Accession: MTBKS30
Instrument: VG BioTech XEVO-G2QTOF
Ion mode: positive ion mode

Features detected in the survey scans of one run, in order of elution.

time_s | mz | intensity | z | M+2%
71 | 131.032 | 2.6e2 | - | -
71 | 174.084 | 2.4e2 | - | -
71 | 130.969 | 1.5e2 | - | -
71 | 177.953 | 1.3e2 | - | -
71 | 319.982 | 1.3e2 | - | -
72 | 284.135 | 2.3e2 | - | -
72 | 287.975 | 2.2e2 | - | -
72 | 193.036 | 1.6e2 | - | -
72 | 344.917 | 1.6e2 | - | -
72 | 452.996 | 1.5e2 | - | -
73 | 379.962 | 3.9e2 | - | -
73 | 205.953 | 3.3e2 | - | -
73 | 264.956 | 1.9e2 | - | -
73 | 232.997 | 1.9e2 | - | -
73 | 379.973 | 3.2e2 | - | -
73 | 391.972 | 3.1e2 | - | -
73 | 72.078 | 2.3e2 | - | -
73 | 344.926 | 2.0e2 | - | -
73 | 343.913 | 1.8e2 | - | -
73 | 382.019 | 1.6e2 | - | -
73 | 158.012 | 1.3e2 | - | -
74 | 124.038 | 4.5e2 | - | -
74 | 305.967 | 1.9e2 | - | -
75 | 451.984 | 3.1e2 | - | -
75 | 407.034 | 2.2e2 | - | -
75 | 246.952 | 2.2e2 | - | -
75 | 391.965 | 2.1e2 | - | -
75 | 128.950 | 2.1e2 | - | -
75 | 158.018 | 1.8e2 | - | -
75 | 303.987 | 1.6e2 | - | -
76 | 186.110 | 3.2e2 | - | -
76 | 379.966 | 1.8e2 | - | -
76 | 407.997 | 1.7e2 | - | -
76 | 112.011 | 1.8e2 | - | -
76 | 426.013 | 1.7e2 | - | -
76 | 299.928 | 1.3e2 | - | -
77 | 160.100 | 2.7e2 | - | -
77 | 439.977 | 2.7e2 | - | -
77 | 307.082 | 1.8e2 | - | -
77 | 392.976 | 1.7e2 | - | -
